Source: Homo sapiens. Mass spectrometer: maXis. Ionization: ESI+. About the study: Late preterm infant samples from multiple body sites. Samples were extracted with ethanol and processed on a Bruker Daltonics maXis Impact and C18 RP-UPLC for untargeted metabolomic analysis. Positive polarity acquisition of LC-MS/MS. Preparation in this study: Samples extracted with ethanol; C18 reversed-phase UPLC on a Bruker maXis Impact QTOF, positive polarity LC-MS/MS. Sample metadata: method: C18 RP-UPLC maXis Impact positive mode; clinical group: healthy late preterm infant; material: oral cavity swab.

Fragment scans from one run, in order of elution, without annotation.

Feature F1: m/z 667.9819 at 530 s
[81.0334,14]; [99.0825,14]; [115.0766,16]; [117.0920,100]; [157.1043,36]; [175.1326,84]; [186.1246,45]; [215.1490,13];
[233.1760,43]; [244.1665,10]; [255.1521,11]; [291.2161,13]; [313.2029,29]; [325.1983,18]; [331.2063,26]; [365.1335,19];
[371.2434,17]; [389.2532,78]; [390.2480,10]; [447.2950,65]; [448.2918,19]; [505.3362,50]; [506.3379,18]; [563.3789,52];
[564.3876,20]; [621.4182,41]; [622.4260,15]; [665.4223,11]

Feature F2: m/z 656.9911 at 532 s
[99.0814,32]; [108.0888,19]; [115.0761,65]; [117.0915,100]; [157.1041,23]; [157.1234,22]; [175.1334,92]; [186.1263,15];
[233.1745,41]; [255.1541,18]; [291.2173,15]; [305.1581,15]; [313.1992,43]; [331.2099,46]; [371.2413,25]; [387.2333,15];
[389.2519,99]; [445.2782,27]; [447.2954,95]; [448.2951,16]; [487.3256,19]; [503.3261,22]; [505.3371,75]; [506.3377,23];
[563.3794,73]; [564.3840,19]; [621.4172,52]; [622.4263,17]

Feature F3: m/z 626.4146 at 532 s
[477.9910,2]; [478.9912,3]; [540.0086,2]; [541.0093,9]; [542.0134,2]; [559.0206,3]; [622.0330,4]; [623.0334,100];
[624.0357,26]; [626.4149,11]

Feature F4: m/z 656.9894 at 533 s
[87.0462,8]; [97.0676,9]; [99.0812,16]; [115.0765,100]; [116.0805,8]; [117.0915,56]; [157.1233,14]; [173.1194,11];
[175.1332,39]; [233.1720,17]; [305.1569,8]; [313.1983,10]; [329.1914,8]; [331.2092,13]; [339.1098,11]; [371.2391,11];
[387.2327,22]; [389.2510,34]; [445.2811,12]; [447.2951,42]; [448.2946,13]; [503.3251,19]; [505.3358,32]; [561.3607,9];
[563.3734,26]; [621.4185,21]; [654.4936,12]; [655.4782,8]

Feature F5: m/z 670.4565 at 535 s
[115.0759,7]; [117.0921,4]; [175.1353,2]; [186.1255,1]; [197.0080,2]; [215.0166,2]; [231.1597,1]; [271.0847,1];
[311.1858,2]; [313.1986,1]; [325.2034,2]; [365.1357,3]; [387.2380,1]; [389.2512,3]; [407.2072,2]; [445.2827,1];
[446.2756,1]; [447.2938,2]; [459.3238,3]; [460.3226,1]; [503.3179,1]; [505.3383,2]; [563.3759,2]; [619.4018,2];
[667.0841,2]; [667.4445,2]; [667.5021,2]; [670.4576,100]

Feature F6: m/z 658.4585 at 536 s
[97.0653,6]; [99.0833,6]; [115.0767,100]; [117.0917,15]; [156.0943,8]; [157.1220,12]; [173.1175,11]; [175.1346,11];
[185.1181,8]; [231.1575,6]; [233.1727,8]; [253.1389,6]; [255.1571,5]; [311.1850,9]; [329.1917,14]; [369.2238,7];
[387.2331,24]; [389.2451,9]; [445.2784,21]; [447.2918,11]; [503.3245,10]; [505.3339,11]; [561.3679,7]; [619.4020,7];
[621.4134,5]; [655.4333,37]; [655.9337,23]; [656.4417,12]

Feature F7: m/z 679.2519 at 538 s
[117.0907,3]; [175.1326,3]; [337.1048,47]; [338.1078,9]; [365.1360,100]; [366.1392,22]; [367.1432,4]

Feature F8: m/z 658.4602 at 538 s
[97.0656,3]; [115.0760,18]; [157.1214,2]; [173.1152,2]; [175.1335,4]; [305.1548,2]; [311.1811,3]; [311.2975,3];
[312.2989,2]; [387.2376,7]; [389.2469,3]; [445.2779,6]; [503.3203,3]; [561.3677,3]; [621.4137,2]; [632.4269,4];
[632.9370,3]; [655.4340,100]; [655.9341,64]; [656.4379,39]; [656.9351,12]

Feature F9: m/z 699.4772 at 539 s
[99.0806,1]; [115.0768,1]; [117.0919,5]; [133.0866,1]; [175.1335,3]; [186.1242,2]; [233.1742,2]; [255.1568,1];
[311.2954,2]; [313.1985,1]; [331.2100,1]; [337.1075,1]; [339.2883,2]; [371.2385,1]; [389.2498,2]; [447.2907,3];
[448.2979,1]; [487.3217,1]; [505.3325,3]; [506.3394,1]; [563.3777,3]; [564.3713,1]; [621.4229,2]; [679.4601,1];
[696.4534,1]; [697.4577,1]; [697.5079,1]; [699.4781,100]

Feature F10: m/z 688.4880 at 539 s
[99.0822,19]; [108.0862,11]; [115.0766,18]; [117.0908,100]; [157.1059,18]; [157.1208,21]; [175.1328,60]; [186.1219,11];
[233.1746,37]; [255.1541,10]; [313.1989,25]; [331.2076,18]; [371.2417,17]; [389.2514,65]; [390.2544,12]; [447.2919,59];
[448.2905,15]; [497.2704,11]; [505.3348,57]; [506.3374,14]; [563.3766,47]; [564.3833,11]; [603.4084,11]; [619.3988,10];
[621.4192,40]; [679.4597,27]; [680.4680,14]; [686.4495,9]

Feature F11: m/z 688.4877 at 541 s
[87.0448,11]; [99.0808,19]; [108.0872,15]; [115.0757,22]; [117.0917,100]; [157.1048,31]; [157.1216,29]; [175.1332,74];
[186.1242,22]; [233.1736,36]; [255.1555,13]; [291.2164,10]; [313.1992,28]; [331.2098,29]; [371.2410,16]; [389.2508,64];
[390.2513,12]; [429.2818,13]; [447.2926,73]; [448.2969,23]; [505.3343,56]; [506.3362,12]; [563.3771,42]; [564.3786,12];
[621.4169,39]; [622.4197,12]; [679.4586,32]; [680.4632,14]

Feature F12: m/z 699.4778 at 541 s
[81.0341,1]; [99.0824,1]; [117.0914,3]; [157.1031,1]; [175.1341,2]; [186.1223,1]; [215.1423,1]; [233.1741,1];
[313.1968,1]; [331.2055,1]; [339.2881,1]; [389.2510,3]; [390.2530,1]; [445.2787,1]; [447.2923,3]; [448.2968,1];
[505.3355,3]; [506.3380,1]; [563.3715,2]; [564.3813,1]; [621.4147,2]; [622.4285,1]; [679.4565,2]; [680.4586,1];
[699.4781,100]

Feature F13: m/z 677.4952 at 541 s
[87.0456,6]; [99.0813,4]; [108.0878,9]; [115.0756,5]; [117.0917,11]; [137.1075,5]; [157.1226,7]; [175.1328,10];
[233.1749,4]; [337.1039,45]; [338.1080,9]; [365.1357,100]; [366.1392,19]

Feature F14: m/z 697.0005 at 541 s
[87.0462,10]; [99.0830,18]; [108.0860,11]; [115.0752,15]; [117.0915,100]; [157.1045,33]; [157.1201,26]; [175.1330,64];
[186.1249,43]; [233.1743,30]; [255.1535,14]; [291.2159,11]; [313.1992,22]; [331.2087,20]; [371.2390,15]; [389.2486,65];
[390.2533,11]; [447.2930,78]; [448.2949,20]; [505.3341,55]; [506.3390,14]; [563.3732,49]; [564.3794,15]; [621.4142,39];
[622.4222,16]; [679.4605,26]; [680.4587,11]; [695.4717,14]

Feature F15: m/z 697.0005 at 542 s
[81.0333,16]; [99.0812,20]; [115.0764,22]; [117.0911,100]; [157.1034,43]; [157.1241,28]; [175.1331,83]; [186.1243,45];
[233.1741,60]; [291.2171,16]; [313.1971,32]; [331.2079,35]; [371.2422,27]; [389.2492,82]; [390.2553,14]; [445.2804,14];
[447.2927,85]; [448.2978,23]; [503.3158,14]; [505.3344,76]; [506.3366,16]; [563.3760,71]; [564.3844,21]; [621.4183,53];
[622.4207,31]; [679.4583,43]; [680.4604,14]; [695.4628,14]

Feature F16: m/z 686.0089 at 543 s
[87.0453,16]; [99.0813,21]; [108.0872,16]; [115.0758,40]; [117.0917,100]; [157.1068,18]; [157.1218,27]; [175.1335,75];
[186.1243,17]; [233.1748,39]; [255.1566,12]; [313.1982,28]; [331.2107,31]; [371.2411,23]; [387.2360,11]; [389.2506,68];
[447.2928,78]; [448.2980,14]; [503.3160,12]; [505.3341,67]; [506.3367,14]; [561.3651,12]; [563.3771,50]; [564.3750,11];
[619.4012,14]; [621.4218,50]; [622.4243,16]; [679.4572,43]

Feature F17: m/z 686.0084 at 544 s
[87.0461,16]; [99.0809,21]; [108.0882,12]; [115.0761,82]; [117.0916,100]; [157.1073,20]; [157.1229,36]; [175.1324,72];
[186.1258,16]; [233.1747,37]; [255.1577,12]; [311.1772,12]; [313.1981,28]; [331.2102,29]; [371.2403,15]; [387.2353,17];
[389.2507,72]; [445.2783,24]; [447.2940,74]; [448.2950,15]; [503.3196,17]; [505.3322,52]; [506.3375,15]; [563.3781,48];
[564.3813,14]; [621.4185,45]; [622.4235,12]; [679.4579,41]

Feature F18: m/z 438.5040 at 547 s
[109.1000,4]; [121.1016,7]; [123.1169,7]; [133.1016,6]; [135.1176,8]; [137.1337,5]; [145.0994,4]; [147.1169,4];
[149.0966,7]; [149.1327,9]; [159.1172,3]; [161.1376,4]; [175.1450,5]; [177.1278,4]; [185.1317,4]; [191.1815,5];
[199.1470,4]; [201.1645,4]; [205.1600,4]; [205.1930,6]; [215.1781,3]; [233.1540,7]; [233.1916,8]; [241.1921,3];
[269.2307,6]; [287.2411,9]; [301.2212,3]; [438.5029,100]

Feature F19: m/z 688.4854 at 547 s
[97.0658,10]; [115.0761,100]; [117.0909,32]; [156.0965,10]; [157.1035,9]; [157.1232,11]; [173.1174,12]; [175.1331,18];
[186.1235,10]; [233.1743,15]; [311.1827,18]; [313.1974,10]; [329.1939,14]; [369.2234,13]; [387.2350,30]; [389.2510,20];
[445.2760,33]; [446.2815,10]; [447.2926,22]; [503.3170,23]; [505.3369,17]; [561.3597,14]; [563.3747,23]; [621.4203,11];
[677.4432,11]; [679.4621,12]; [684.9570,20]; [685.4589,17]

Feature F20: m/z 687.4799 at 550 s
[99.0815,3]; [115.0759,17]; [117.0915,6]; [156.0963,3]; [157.1223,3]; [173.1163,3]; [175.1326,4]; [185.1172,2];
[311.1813,3]; [312.1850,2]; [313.1952,2]; [329.1946,3]; [369.2213,2]; [387.2352,7]; [389.2491,3]; [445.2753,6];
[447.2933,3]; [503.3152,4]; [505.3400,3]; [561.3613,3]; [563.3735,2]; [619.4025,3]; [661.4510,6]; [661.9456,3];
[684.4547,100]; [684.9551,68]; [685.4578,40]; [685.9592,12]

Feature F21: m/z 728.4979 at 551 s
[81.0323,1]; [99.0836,1]; [117.0916,4]; [157.1038,1]; [157.1222,1]; [175.1329,2]; [184.0741,1]; [186.1245,2];
[215.1454,1]; [233.1755,2]; [291.2193,1]; [331.2082,1]; [339.2912,1]; [371.2384,1]; [389.2523,2]; [390.2537,1];
[447.2909,3]; [505.3342,3]; [506.3358,1]; [563.3761,2]; [564.3763,1]; [621.4160,2]; [679.4549,2]; [724.9720,6];
[725.4727,5]; [725.9743,2]; [726.4731,1]; [728.4988,100]

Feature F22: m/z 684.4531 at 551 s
[87.0466,4]; [115.0761,3]; [117.0909,2]; [203.1264,2]; [261.1714,2]; [295.0051,2]; [313.0193,1]; [337.1096,2];
[338.1046,2]; [339.1123,1]; [341.1949,1]; [365.1354,2]; [366.1370,3]; [367.1430,3]; [371.2416,1]; [389.2489,2];
[447.2927,2]; [475.2816,1]; [505.3319,2]; [563.3748,2]; [621.4147,1]; [661.4471,3]; [661.9575,2]; [679.4619,1];
[680.9409,8]; [681.4453,5]; [681.9429,2]; [684.4547,100]

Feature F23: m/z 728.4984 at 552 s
[99.0830,1]; [117.0920,4]; [157.1053,1]; [175.1328,3]; [184.0730,1]; [186.1234,2]; [215.1461,1]; [233.1746,2];
[291.2162,1]; [313.1972,1]; [331.2121,1]; [339.2917,1]; [371.2398,1]; [389.2505,3]; [447.2937,3]; [448.2980,1];
[505.3334,3]; [506.3381,1]; [563.3765,3]; [564.3780,1]; [621.4200,2]; [622.4269,1]; [679.4567,2]; [680.4649,1];
[724.9713,3]; [725.4694,2]; [725.9698,1]; [728.4991,100]

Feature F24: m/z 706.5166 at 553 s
[79.0667,6]; [87.0458,21]; [97.0654,4]; [99.0817,13]; [101.0607,3]; [108.0868,32]; [115.0754,17]; [117.0916,43];
[137.1072,17]; [157.1230,24]; [166.1290,8]; [175.1333,36]; [176.1361,4]; [184.0729,4]; [233.1744,15]; [291.2203,6];
[337.1031,5]; [339.2885,3]; [340.2997,3]; [365.1356,100]; [366.1400,18]; [367.2645,4]; [563.5410,4]; [577.2596,4];
[651.3406,7]; [702.9543,21]; [703.4583,13]; [703.5375,8]

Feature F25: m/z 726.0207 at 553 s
[99.0813,25]; [115.0760,30]; [117.0917,99]; [157.1039,34]; [157.1217,28]; [175.1325,90]; [186.1245,47]; [215.1458,25];
[233.1754,50]; [255.1559,16]; [313.1964,31]; [331.2092,39]; [371.2381,16]; [389.2513,70]; [390.2536,14]; [429.2849,15];
[447.2926,79]; [448.2966,20]; [505.3352,52]; [506.3366,20]; [563.3762,68]; [564.3784,27]; [621.4205,58]; [622.4205,24];
[679.4593,55]; [723.3937,42]; [724.4008,34]; [724.4683,100]

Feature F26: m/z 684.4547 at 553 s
[81.0320,1]; [87.0456,4]; [117.0901,1]; [157.1221,2]; [175.1321,1]; [295.0059,1]; [337.1027,2]; [338.1094,2];
[339.1105,3]; [341.1943,1]; [359.2052,1]; [365.1360,3]; [366.1368,3]; [367.1436,3]; [368.1467,1]; [417.2437,1];
[447.2986,2]; [475.2812,1]; [505.3358,2]; [563.3781,1]; [621.4216,1]; [661.4537,4]; [661.9523,3]; [679.4600,1];
[680.9446,8]; [681.4481,7]; [681.9464,2]; [684.4544,100]

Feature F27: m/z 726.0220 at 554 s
[99.0815,16]; [115.0758,19]; [117.0915,100]; [157.1043,47]; [157.1219,34]; [175.1329,69]; [186.1245,42]; [233.1748,47];
[313.1987,25]; [331.2083,27]; [371.2394,16]; [389.2513,67]; [390.2513,14]; [447.2923,82]; [448.2962,23]; [503.3193,14];
[505.3326,73]; [506.3393,19]; [561.3655,15]; [563.3758,64]; [564.3781,20]; [621.4208,44]; [622.4235,17]; [679.4618,44];
[680.4642,18]; [723.3951,37]; [724.4029,16]; [724.4690,62]

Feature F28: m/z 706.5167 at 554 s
[87.0461,27]; [99.0815,22]; [101.0970,5]; [108.0867,46]; [115.0762,21]; [117.0917,53]; [118.0945,4]; [137.1072,19];
[157.1227,32]; [166.1297,12]; [175.1322,41]; [176.1360,5]; [233.1756,19]; [291.2181,7]; [309.2285,4]; [337.1047,5];
[339.2883,5]; [340.2932,4]; [365.1358,100]; [366.1390,18]; [367.1366,3]; [367.2704,6]; [425.3123,5]; [563.5406,4];
[702.9559,21]; [703.4572,13]; [703.5339,4]; [703.9533,4]

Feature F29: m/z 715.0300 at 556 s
[87.0457,14]; [99.0814,21]; [115.0761,82]; [117.0916,100]; [157.1063,19]; [157.1208,31]; [175.1342,72]; [186.1250,20];
[233.1746,34]; [255.1550,14]; [313.1983,26]; [331.2088,28]; [371.2362,14]; [387.2367,19]; [389.2509,53]; [445.2769,18];
[447.2928,82]; [448.2958,19]; [503.3149,20]; [505.3344,66]; [506.3373,16]; [561.3572,16]; [563.3762,58]; [564.3834,16];
[619.4050,17]; [621.4173,51]; [679.4583,40]; [680.4631,15]

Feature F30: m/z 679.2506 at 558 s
[101.0602,2]; [337.1044,48]; [338.1081,9]; [365.1355,100]; [366.1382,21]; [367.1405,4]

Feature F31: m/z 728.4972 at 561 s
[99.0791,1]; [115.0763,5]; [117.0911,3]; [157.1017,1]; [157.1219,1]; [175.1334,2]; [184.0735,3]; [185.1163,2];
[186.1230,1]; [233.1748,2]; [311.1816,1]; [337.1065,2]; [339.2843,2]; [365.1357,1]; [387.2354,3]; [389.2516,3];
[445.2768,1]; [447.2908,2]; [503.3150,1]; [505.3351,2]; [563.3776,3]; [568.4839,1]; [621.4161,2]; [679.4629,3];
[725.4026,2]; [726.4868,6]; [726.9875,5]; [728.4975,100]

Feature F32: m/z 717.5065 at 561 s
[81.0336,4]; [99.0818,6]; [115.0757,24]; [117.0919,8]; [157.1226,6]; [173.1202,4]; [175.1322,8]; [184.0738,10];
[233.1731,4]; [311.1817,5]; [329.1969,4]; [339.2881,4]; [387.2360,11]; [389.2534,6]; [445.2774,11]; [447.2939,6];
[503.3211,7]; [505.3361,7]; [561.3560,7]; [563.3747,6]; [619.4003,5]; [621.4116,4]; [691.4791,4]; [713.4781,8];
[713.9773,100]; [714.4772,71]; [714.9787,26]; [715.4764,8]

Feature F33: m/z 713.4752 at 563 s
[87.0460,5]; [99.0818,1]; [115.0760,3]; [117.0908,2]; [157.1239,2]; [175.1343,1]; [184.0726,1]; [203.1278,2];
[261.1702,1]; [337.1041,1]; [341.1903,1]; [359.1974,1]; [389.2503,2]; [417.2437,2]; [445.2796,1]; [447.2907,2];
[475.2843,1]; [505.3369,2]; [563.3760,2]; [621.4161,2]; [622.4196,1]; [679.4539,2]; [680.4609,1]; [690.4682,4];
[690.9727,1]; [691.4788,2]; [710.4178,1]; [713.4753,100]

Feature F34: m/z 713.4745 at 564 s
[87.0458,4]; [115.0766,2]; [117.0921,2]; [184.0735,2]; [186.1260,1]; [200.1242,1]; [203.1273,1]; [313.1946,1];
[337.1095,1]; [359.2016,1]; [365.1381,1]; [389.2559,1]; [417.2453,1]; [447.2965,1]; [475.2829,1]; [505.3344,3];
[563.3798,1]; [591.3815,1]; [621.4175,2]; [679.4596,1]; [690.4773,3]; [690.9760,2]; [691.4815,1]; [709.9719,1];
[710.4213,1]; [710.4681,1]; [711.5197,1]; [713.4755,100]

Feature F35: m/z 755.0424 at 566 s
[99.0810,27]; [115.0760,36]; [117.0916,86]; [157.1057,43]; [157.1192,36]; [175.1328,76]; [184.0732,79]; [186.1238,47];
[233.1752,51]; [244.1677,19]; [313.1974,28]; [331.2083,35]; [371.2383,17]; [389.2501,82]; [390.2537,18]; [447.2933,100];
[448.2967,23]; [503.3167,17]; [505.3339,96]; [506.3383,21]; [563.3749,91]; [564.3798,21]; [621.4181,76]; [622.4200,24];
[679.4574,58]; [680.4636,23]; [737.5018,50]; [738.5067,24]

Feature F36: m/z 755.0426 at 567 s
[99.0808,26]; [115.0759,28]; [117.0917,100]; [157.1042,39]; [157.1213,31]; [175.1322,71]; [184.0731,69]; [186.1239,49];
[215.1461,18]; [233.1748,51]; [313.1978,28]; [331.2092,26]; [371.2378,16]; [389.2501,79]; [445.2742,17]; [447.2925,100];
[448.2944,25]; [503.3217,18]; [505.3344,82]; [506.3365,27]; [563.3773,91]; [564.3795,26]; [621.4161,62]; [622.4222,18];
[679.4590,60]; [680.4636,25]; [737.4998,38]; [738.5078,16]

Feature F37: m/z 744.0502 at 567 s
[99.0813,24]; [115.0759,60]; [117.0917,100]; [157.1052,36]; [157.1216,43]; [175.1327,72]; [184.0728,41]; [186.1237,29];
[233.1741,48]; [313.1977,27]; [331.2095,33]; [387.2337,18]; [389.2514,82]; [445.2779,25]; [447.2936,99]; [448.2933,19];
[503.3211,20]; [505.3351,85]; [506.3369,19]; [563.3756,71]; [564.3786,20]; [605.5519,17]; [621.4196,70]; [622.4222,19];
[679.4594,57]; [680.4617,17]; [737.5013,39]; [738.5034,16]

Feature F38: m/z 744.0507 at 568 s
[99.0809,27]; [115.0761,83]; [117.0913,100]; [157.1044,24]; [157.1228,30]; [175.1330,75]; [184.0728,42]; [186.1232,22];
[233.1753,35]; [313.1984,32]; [331.2094,31]; [371.2415,18]; [387.2360,22]; [389.2511,71]; [445.2785,25]; [447.2940,94];
[448.2947,18]; [503.3188,24]; [505.3349,88]; [506.3379,24]; [561.3592,21]; [563.3765,70]; [564.3766,19]; [605.5508,21];
[621.4168,59]; [679.4613,42]; [737.5015,36]; [742.4982,23]

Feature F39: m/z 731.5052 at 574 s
[87.0456,100]; [99.0815,20]; [108.0872,12]; [115.0757,20]; [117.0926,32]; [145.0860,12]; [157.1236,33]; [175.1340,23];
[184.0727,53]; [200.1189,9]; [203.1288,23]; [233.1734,16]; [261.1696,12]; [319.2136,13]; [339.2857,15]; [340.2954,9];
[341.1931,15]; [359.2049,21]; [399.2334,10]; [417.2437,47]; [475.2891,30]; [533.3312,23]; [591.3683,20]; [621.4191,12];
[707.4526,10]; [728.5026,28]; [729.0089,23]; [729.4881,11]

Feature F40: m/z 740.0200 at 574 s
[87.0462,100]; [99.0827,20]; [115.0779,29]; [117.0913,37]; [157.1233,33]; [175.1327,31]; [184.0738,79]; [200.1223,45];
[203.1281,29]; [233.1737,19]; [319.2107,15]; [341.1984,18]; [389.2548,20]; [417.2475,43]; [447.2940,33]; [475.2863,32];
[505.3326,20]; [533.3276,22]; [534.3357,17]; [563.3770,24]; [603.5363,24]; [621.4166,33]; [679.4640,39]; [719.4877,25];
[719.9906,24]; [736.5049,17]; [737.5013,42]; [738.5043,21]

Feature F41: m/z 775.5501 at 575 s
[99.0815,18]; [108.0868,19]; [115.0760,24]; [117.0919,100]; [157.1045,40]; [157.1203,25]; [175.1328,74]; [184.0736,27];
[186.1245,38]; [233.1748,45]; [255.1559,12]; [313.1986,24]; [331.2091,29]; [371.2415,13]; [389.2512,61]; [390.2529,12];
[447.2924,70]; [448.2969,15]; [505.3338,55]; [506.3368,18]; [563.3754,52]; [564.3831,18]; [621.4189,52]; [622.4202,17];
[679.4604,44]; [680.4616,14]; [737.4976,33]; [738.5034,14]

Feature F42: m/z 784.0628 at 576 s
[99.0817,4]; [115.0756,4]; [117.0911,14]; [157.1041,5]; [157.1220,4]; [175.1329,13]; [184.0730,100]; [185.0755,3];
[186.1235,7]; [215.1436,4]; [233.1748,7]; [244.1671,3]; [313.1982,4]; [331.2082,4]; [389.2506,12]; [447.2928,14];
[448.2960,3]; [503.3217,3]; [505.3359,13]; [506.3352,3]; [563.3764,11]; [564.3805,4]; [621.4163,9]; [622.4241,4];
[679.4603,9]; [680.4619,4]; [737.5040,8]; [738.5066,4]

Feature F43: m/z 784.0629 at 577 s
[99.0820,5]; [115.0760,7]; [117.0918,25]; [157.1040,11]; [157.1214,9]; [175.1334,20]; [184.0734,100]; [185.0754,4];
[186.1241,15]; [215.1446,7]; [233.1745,11]; [313.1986,5]; [331.2076,8]; [371.2400,5]; [389.2511,19]; [390.2553,5];
[447.2928,23]; [448.2953,8]; [505.3352,23]; [506.3383,4]; [563.3766,21]; [564.3822,7]; [621.4175,19]; [622.4187,7];
[679.4602,15]; [680.4623,7]; [737.5020,12]; [738.5033,5]

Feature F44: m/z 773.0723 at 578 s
[87.0459,19]; [99.0812,27]; [108.0867,21]; [115.0760,41]; [117.0914,100]; [157.1037,23]; [157.1216,33]; [175.1329,76];
[184.0730,19]; [186.1246,29]; [233.1744,42]; [313.1977,23]; [331.2084,27]; [389.2503,77]; [390.2544,15]; [447.2931,91];
[448.2975,16]; [503.3186,18]; [505.3351,65]; [506.3378,16]; [561.3615,18]; [563.3765,65]; [564.3828,20]; [621.4172,63];
[679.4604,53]; [680.4635,16]; [737.5010,39]; [738.5034,14]

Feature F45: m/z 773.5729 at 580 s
[99.0815,31]; [115.0763,74]; [117.0915,100]; [157.1044,30]; [157.1223,41]; [175.1333,89]; [186.1236,32]; [233.1747,55];
[313.1991,26]; [331.2089,33]; [387.2371,22]; [389.2504,82]; [445.2778,28]; [447.2921,98]; [448.2940,20]; [503.3175,28];
[505.3342,79]; [561.3619,24]; [563.3766,75]; [619.4026,24]; [621.4177,68]; [622.4221,24]; [679.4597,59]; [680.4629,21];
[737.5016,44]; [738.5043,20]; [771.5184,50]; [772.0180,46]

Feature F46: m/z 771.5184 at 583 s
[87.0459,7]; [99.0817,6]; [115.0756,16]; [117.0911,13]; [157.1223,9]; [175.1328,11]; [184.0737,6]; [233.1752,7];
[313.1971,5]; [331.2083,4]; [387.2352,7]; [389.2510,9]; [445.2742,6]; [447.2925,12]; [448.2931,3]; [503.3161,4];
[505.3347,10]; [506.3375,3]; [561.3615,4]; [563.3759,10]; [619.4022,3]; [621.4184,8]; [679.4600,8]; [680.4632,3];
[735.4920,3]; [737.5012,8]; [748.5223,3]; [771.5176,100]

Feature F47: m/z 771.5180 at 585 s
[87.0457,4]; [99.0818,3]; [115.0761,7]; [117.0902,5]; [157.1049,2]; [157.1217,3]; [175.1323,4]; [184.0739,5];
[233.1757,3]; [387.2366,2]; [389.2505,4]; [417.2451,3]; [445.2736,2]; [447.2922,6]; [475.2870,2]; [503.3160,3];
[505.3358,4]; [561.3631,2]; [563.3731,5]; [564.3798,2]; [621.4190,4]; [622.4221,2]; [677.4467,2]; [679.4581,4];
[737.5026,3]; [748.5170,2]; [749.0220,2]; [771.5173,100]

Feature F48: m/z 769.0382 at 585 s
[87.0460,100]; [99.0807,36]; [115.0760,28]; [117.0914,36]; [145.0862,30]; [157.1231,43]; [175.1325,59]; [184.0733,57];
[200.1206,59]; [203.1259,20]; [229.1427,19]; [233.1746,28]; [261.1712,23]; [319.2116,20]; [337.1032,23]; [341.1958,24];
[417.2430,33]; [447.2916,22]; [505.3336,40]; [533.3266,23]; [563.3757,36]; [591.3745,19]; [619.3964,18]; [621.4121,29];
[737.5016,33]; [748.5150,42]; [749.0191,20]; [765.5158,26]

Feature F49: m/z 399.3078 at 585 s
[115.9637,12]; [116.9727,3]; [117.9595,3]; [133.9749,7]; [337.1027,4]; [337.9897,4]; [396.4516,3]; [397.2831,5];
[397.4575,3]; [399.3089,100]

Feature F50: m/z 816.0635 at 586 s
[99.0828,1]; [115.0773,1]; [117.0919,4]; [157.1041,2]; [157.1214,2]; [175.1339,3]; [184.0738,2]; [186.1239,3];
[215.1458,2]; [233.1742,2]; [331.2097,1]; [371.2380,1]; [389.2502,4]; [390.2561,1]; [447.2940,5]; [448.2957,1];
[505.3316,5]; [506.3400,1]; [563.3745,5]; [564.3807,1]; [621.4171,4]; [622.4261,2]; [679.4596,4]; [680.4620,1];
[737.4996,3]; [795.5335,2]; [814.5524,5]; [816.0645,100]

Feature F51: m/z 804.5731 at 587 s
[99.0818,21]; [108.0863,17]; [115.0756,35]; [117.0916,100]; [157.1048,30]; [157.1227,39]; [175.1332,80]; [186.1252,45];
[233.1745,48]; [291.2167,19]; [313.1976,21]; [331.2092,21]; [371.2388,16]; [389.2506,59]; [447.2933,75]; [448.2967,23];
[505.3326,55]; [506.3383,20]; [563.3779,60]; [564.3766,18]; [619.4080,16]; [621.4206,42]; [622.4286,25]; [679.4590,53];
[680.4595,18]; [737.5023,34]; [795.5420,24]; [802.8845,31]
